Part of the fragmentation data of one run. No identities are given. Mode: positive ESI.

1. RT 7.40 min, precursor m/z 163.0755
strong (>30%): 105.0347 105.0609

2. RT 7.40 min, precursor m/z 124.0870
strong (>30%): 124.0898

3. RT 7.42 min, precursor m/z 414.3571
strong (>30%): 104.0712 396.3494
medium (5-30%): 102.0548 105.0773 111.0783 111.1163 130.0456 167.1825 251.1820 279.2084 293.2865 294.2886 343.2705 382.3306 394.3361 395.3380 396.3238 397.3489 412.3726
weak (<5%): 163.1550 182.0578 185.1328 211.1098 262.1485 301.2870 323.2679 379.3482 399.3185

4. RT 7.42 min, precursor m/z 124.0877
strong (>30%): 124.0902
medium (5-30%): 123.0723

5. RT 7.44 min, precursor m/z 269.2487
strong (>30%): 99.0819 113.1166 143.1073 149.1322 163.1459 171.0778 177.1522 186.1600 195.1784 233.2349 234.2274 251.1974 251.2418 252.2393 269.2513
medium (5-30%): 81.0727 111.1103 125.1010 139.1099 153.1316 167.1238 167.1642 170.1930 171.1386 181.1393 207.1303 227.2317 267.1591

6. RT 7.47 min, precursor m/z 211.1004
strong (>30%): 149.0617
medium (5-30%): 105.0271 149.0366 150.0639 211.1026
weak (<5%): 157.0899

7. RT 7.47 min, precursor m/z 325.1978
strong (>30%): 111.0799 143.1076 151.0967 151.1500 186.2014 193.1322 194.1428 199.1110 233.2380 248.2557 253.0533 266.2431 283.2638 306.2621 323.2265
medium (5-30%): 274.0848

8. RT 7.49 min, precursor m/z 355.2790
strong (>30%): 331.3051 355.2839
medium (5-30%): 95.0761 95.0909 98.9854 119.0866 121.1008 136.0516 167.1481 173.0692 186.0881 189.1221 198.1291 215.1418 222.0611 237.2133 263.2303 264.2474 265.2318 265.2466 295.1007 313.2959 333.3000 335.2813 337.2426 338.2952 339.2386 351.3389

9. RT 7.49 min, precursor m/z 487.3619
strong (>30%): 485.3185 485.3493 487.3611
medium (5-30%): 105.0336 123.1123 133.0963 149.0412 159.0800 166.1510 171.1143 184.0820 189.0977 197.1500 227.1330 233.2227 241.0755 245.1453 247.2307 251.1467 277.2145 292.1445 299.1982 309.2853 407.3215 452.3481 467.4047 469.3134 469.3646

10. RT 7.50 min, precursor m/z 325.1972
strong (>30%): 325.1989
medium (5-30%): 85.0980 124.1132 127.0753 163.1001 198.1345 220.2162 231.0897 251.1906 275.1661 289.2751 306.2033 307.2268 309.2449 323.2495

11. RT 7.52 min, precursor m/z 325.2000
strong (>30%): 325.1999
medium (5-30%): 93.0690 98.9838 148.1159 165.1599 171.0939 211.1571 211.1871 216.0600 221.1779 255.2211 307.2515 323.1472 323.2241
weak (<5%): 111.1206 120.0861 265.2452

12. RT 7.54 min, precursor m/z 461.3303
strong (>30%): 415.3304 443.3156 443.3492 444.3030 445.3260 459.2719 461.3237
medium (5-30%): 145.0990 184.0809 187.0718 187.0900 189.0883 193.1061 193.1295 213.0922 219.1031 229.1227 243.1387 247.1666 259.1585 275.2827 285.1791 313.2418 407.3269 426.3038 444.3422 444.3621 459.3439

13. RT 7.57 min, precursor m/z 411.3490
strong (>30%): 97.0993 119.0692 125.0845 136.1238 147.1253 151.1157 157.0977 171.1040 173.1326 175.1143 176.1611 193.0947 219.0128 248.1692 270.1204 271.2009 291.1773 297.1613 299.2789 315.2364 337.1962 353.3166 375.3415 393.3317 394.3456 395.3513 409.2914 409.3203

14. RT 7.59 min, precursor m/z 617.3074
strong (>30%): 615.4117 617.3059
medium (5-30%): 177.1068 212.1697 249.1606 259.0374 269.1069 287.1152 299.2040 315.0640 315.0999 315.1933 337.0985 351.2196 389.1527 409.3512 415.1779 561.2589 614.3975 614.4535 615.3625 615.4915
weak (<5%): 173.1030 197.1911 253.1744 313.2588 561.2200 614.4792

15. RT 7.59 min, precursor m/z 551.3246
strong (>30%): 551.3203
medium (5-30%): 549.3052 549.3765
weak (<5%): 175.0256 178.1726 195.1094 227.1287 236.1519 269.1548 294.1941 295.1341 295.2300 393.1003 393.1905 419.1517 449.2438 450.2621 451.2746 477.2511 478.2522 479.2656 494.2379 495.2571 496.2579 533.3151 535.3456 548.3815 549.1891

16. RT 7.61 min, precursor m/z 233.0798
strong (>30%): 233.0774
medium (5-30%): 176.0786 215.1347 230.1621
weak (<5%): 217.1516

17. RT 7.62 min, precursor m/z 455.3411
strong (>30%): 455.3404
medium (5-30%): 99.0842 127.0760 189.1035 190.1696 395.3269 437.2971 437.3443 438.3360 453.3373
weak (<5%): 121.1036 153.0834 170.1489 171.1218 183.1006 187.1225 205.1244 218.1684 227.1227 247.2571 311.2907 339.2947 362.3586 407.3372 421.3353 435.3186 439.3565 452.3649

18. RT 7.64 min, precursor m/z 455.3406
strong (>30%): 455.3342
medium (5-30%): 95.0909 110.1073 121.1051 147.1190 161.0987 161.1176 164.0784 177.1235 177.1652 187.1349 187.1538 203.1816 205.1829 207.1509 219.1322 223.0627 251.0220 334.2635 412.2695 417.2879 417.3224 436.3256 437.3391 438.3270 439.2942 439.3474 453.3338

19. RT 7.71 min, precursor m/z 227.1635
strong (>30%): 95.0535 96.0736 109.0974 119.0888 123.0791 127.1159 139.1055 154.1031 167.1037 167.1472 173.1342 192.1664 209.1587
medium (5-30%): 110.1015 153.0943 169.1250 172.1743 175.1478 191.1481 200.2021 208.1755 209.1160 209.1982

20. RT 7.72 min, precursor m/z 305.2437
strong (>30%): 85.1035 107.0837 109.1003 113.0500 121.1038 137.1235 146.0826 177.0613 189.1326 265.2545

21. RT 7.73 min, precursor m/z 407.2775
strong (>30%): 407.2804
medium (5-30%): 109.0702 127.0764 132.1366 149.0622 164.9925 165.1356 171.1124 193.1220 207.1383 263.1713 285.1420 301.2862 319.9197 325.2823 352.1816 353.1416 362.2997 389.3060 391.3225 393.2610 405.2462 405.3138 405.3516
weak (<5%): 191.1086 227.2060 275.2104 387.2081

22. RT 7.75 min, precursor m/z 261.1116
strong (>30%): 261.1145
medium (5-30%): 95.0870 175.1339 243.2184

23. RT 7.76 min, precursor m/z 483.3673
strong (>30%): 481.3472 483.3681
medium (5-30%): 93.0720 125.0949 189.1103 227.1240
weak (<5%): 83.0515 85.1051 95.0550 95.0910 97.1056 125.0728 162.1107 168.1382 171.1057 208.1583 233.1631 234.1912 239.2433 251.1799 265.2372 342.3406 465.3662 466.3813 467.3880 480.3296 481.2063 481.2442

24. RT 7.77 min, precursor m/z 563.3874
strong (>30%): 207.0992 207.1337 249.1433 251.1242 265.2443 267.1577 283.2666 298.1385 563.3878
medium (5-30%): 121.1013 165.0928 179.0667 208.1457 225.1391 227.2039 247.2457 248.2429 251.0921 265.1498 266.1376 266.2561 268.1592 271.2613 281.1369 299.1443 337.2362 561.3744 561.4070

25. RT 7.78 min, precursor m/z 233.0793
strong (>30%): 233.0788
medium (5-30%): 179.1064

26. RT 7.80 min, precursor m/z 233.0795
strong (>30%): 233.0763
weak (<5%): 175.2773

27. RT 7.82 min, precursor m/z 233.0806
strong (>30%): 161.9005

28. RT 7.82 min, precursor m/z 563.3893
strong (>30%): 207.1025 207.1325 267.1602 563.3909
medium (5-30%): 95.0825 123.1143 149.1280 165.0915 175.1471 208.1389 245.1245 249.1512 251.1281 252.1320 265.2531 269.1384 283.2614 298.1312 299.1310 300.1407 396.2569 424.3214 516.3106 526.4287 547.4036 547.4951 561.3812 561.4805

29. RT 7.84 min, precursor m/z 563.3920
strong (>30%): 207.1048 207.1378 251.1213 267.1546 298.0986 298.1398 411.3673 561.3836
medium (5-30%): 103.0440 125.0967 153.1354 165.0792 179.1129 223.0843 225.0706 225.1077 249.1534 265.2487 281.1502 311.2000 329.2409 337.2108 395.2366 396.2356 399.1931 423.2156 545.3988 561.5088

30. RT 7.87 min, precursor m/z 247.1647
strong (>30%): 124.0843 247.1667

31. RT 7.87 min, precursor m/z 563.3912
strong (>30%): 563.3991
medium (5-30%): 91.0583 95.0927 97.0635 123.1252 161.1385 163.1621 207.1113 207.1426 225.0989 233.1795 235.0961 251.1255 265.2369 277.1921 278.2189 298.1380 335.2154 339.2729 395.2476 407.2851 437.3271 545.4107 547.3514 560.3716 560.9861 561.3560 561.3948

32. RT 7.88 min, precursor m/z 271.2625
strong (>30%): 85.1007 104.0675 135.1106 139.1181 143.0956 145.1203 215.1973 235.1569

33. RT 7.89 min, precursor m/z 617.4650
strong (>30%): 319.1890 615.4218 615.4628
medium (5-30%): 87.0476 109.1103 155.0762 184.0910 184.1461 189.1247 220.1648 251.0961 262.1357 299.2552 313.2805 317.1649 318.1635 319.2268 333.1958 341.2214 345.0316 365.1393 392.2328 409.3570 453.2270 613.4619 614.4037 614.5670 615.3044

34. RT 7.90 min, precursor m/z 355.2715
strong (>30%): 100.0654 109.1026 113.1174 131.0926 222.0533 331.2344 331.3082 332.3078 340.2628
medium (5-30%): 169.1291 211.8224 228.1870 335.3180 337.3350 338.3150 339.2711

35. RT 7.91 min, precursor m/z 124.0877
strong (>30%): 124.0863
medium (5-30%): 107.0656

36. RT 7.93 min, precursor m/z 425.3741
strong (>30%): 425.3697
medium (5-30%): 107.0874 117.0728 121.0983 123.1170 159.1196 161.1335 180.9903 193.1310 193.1599 199.1451 219.2059 229.1920 237.0548 245.2346 255.2137 295.2346 325.2878 341.2713 405.3310 406.3437 407.3305 407.3644 408.3673 409.3073 409.3438 423.2870 423.3216

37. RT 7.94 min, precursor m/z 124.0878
strong (>30%): 124.0876
medium (5-30%): 106.0612

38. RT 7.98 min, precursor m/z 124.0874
strong (>30%): 124.0892
weak (<5%): 113.0118

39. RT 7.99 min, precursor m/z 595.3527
strong (>30%): 593.3288
medium (5-30%): 95.0857 97.0621 97.1040 111.1166 123.0800 142.1293 173.1247 199.1410 211.1252 249.1673 279.1589 280.2469 481.1925 481.2387 519.2554 537.1572 537.2653 539.2862 540.1877 561.5107 562.4042 577.4259 592.4380 593.4047 593.4942
weak (<5%): 211.1459 538.1682

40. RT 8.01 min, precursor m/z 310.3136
strong (>30%): 310.3119
medium (5-30%): 149.0958 163.0805 209.1676 210.1264 217.1016 238.1189 256.2289 257.1827 261.2115 263.2824 291.2017

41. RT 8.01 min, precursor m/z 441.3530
strong (>30%): 121.0988 171.1135 197.1151 199.1420 217.1611 265.1472 285.2166 305.2446 325.2896 405.3167 425.3576 439.3155 439.3470 439.3824
medium (5-30%): 161.1336 163.1122 216.1758 219.1396 229.1288 249.1442 259.1835 265.1200 355.2783 369.3197 405.3420 421.3076 426.3387 439.1886

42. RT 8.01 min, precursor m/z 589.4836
strong (>30%): 589.4880
medium (5-30%): 80.9513 96.0909 112.0519 115.0770 153.1315 185.1323 193.1005 197.1326 207.1365 232.2100 235.1663 253.1806 261.2260 269.2043 295.2345 327.2531 333.1636 361.2939 387.3023 464.3789 497.2703 556.4110 586.4315 587.3328 587.4197 587.4670 587.4999

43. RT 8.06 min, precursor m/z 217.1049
strong (>30%): 217.1041
medium (5-30%): 175.5378 181.1213

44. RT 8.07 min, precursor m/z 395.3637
strong (>30%): 133.1081 159.1245 173.1346 185.1284 213.1689 255.2068 393.3419 395.3693
medium (5-30%): 91.0575 121.1055 124.1246 125.1160 142.0548 153.1691 158.1103 159.0975 163.1449 175.1329 210.1466 211.1568 239.1589 241.1721 242.2071 257.2434 297.2664 309.2275 353.3033 393.2323

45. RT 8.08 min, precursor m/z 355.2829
strong (>30%): 332.3027 355.2855
medium (5-30%): 113.0817 131.0879 147.0866 159.1118 163.1140 183.1923 252.2788 262.2285 265.2650 280.2334 326.2863 327.3312 331.3076 337.2843 342.0413 353.2848

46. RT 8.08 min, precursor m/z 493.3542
strong (>30%): 491.3654 493.3478
medium (5-30%): 129.0569 135.0789 141.1592 149.0664 161.1099 167.1145 184.1422 215.1268 215.1581 216.1303 222.1542 223.1654 237.1125 240.1635 243.1671 291.1940 345.2510 431.3257 445.3630 453.3131 457.4108 473.3501 474.3398 476.3893 477.2904 477.3964

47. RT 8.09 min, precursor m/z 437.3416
strong (>30%): 437.3383
medium (5-30%): 89.0411 255.1201 257.1638 421.3396
weak (<5%): 135.0830 163.1471 172.0908 183.1247 187.1087 187.1425 197.1041 202.8693 227.1773 238.0523 241.1465 241.1940 243.2206 247.2377 261.2119 286.0661 287.2360 289.1809 291.2265 301.2930 407.2945 419.3629 420.3239

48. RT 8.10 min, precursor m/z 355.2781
strong (>30%): 355.2811
medium (5-30%): 107.0823 117.0738 125.0896 139.1074 183.1494 189.1697 249.1898 283.2354 297.2338 313.3061 326.3424 331.2947 335.2173 337.2856 349.3156 350.3246 353.2955
weak (<5%): 314.1532 314.2634 353.2252

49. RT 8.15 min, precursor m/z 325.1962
strong (>30%): 121.1009 267.2671 285.2411 285.2728 303.2811
medium (5-30%): 95.0776 109.1011 111.1155 118.0955 145.1257 180.0821 199.1439 249.2497 269.2216 285.1801 286.2343 286.2708 294.9879 297.2403 304.2807 309.1528 323.3119

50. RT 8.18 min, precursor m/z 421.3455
strong (>30%): 229.1646 421.3487
medium (5-30%): 98.9720 98.9868 135.1044 137.1353 163.1471 177.1585 187.1530 191.1614 221.1842 223.1446 239.0584 239.1512 241.2190 255.1971 324.2724 325.2846 349.1836 364.2971 379.3025 385.3161 401.3464 402.3110 405.3682 419.1845 419.3175 419.3564

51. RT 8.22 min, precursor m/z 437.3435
strong (>30%): 437.3470
medium (5-30%): 101.0595 105.0347 137.1284 155.1097 161.1317 173.1162 175.1291 177.1633 179.1214 183.1356 211.1556 219.1310 227.1734 233.1559 251.1521 259.1793 267.1294 275.1996 279.8740 283.2471 301.1844 301.2123 302.1847 342.2686 379.3505 421.3219 435.3471

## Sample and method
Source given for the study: environmental samples
Mass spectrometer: maXis
Study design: Soil swabs were collected near human cadavers placed outdoors at three facilities across four seasons to follow metabolite changes during decomposition. Blank swabs and solvent blanks were included.
Setting: temperate forest facility
Method: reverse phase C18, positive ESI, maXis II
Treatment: cadaver decomposition
Material: soil swab near human cadaver
Data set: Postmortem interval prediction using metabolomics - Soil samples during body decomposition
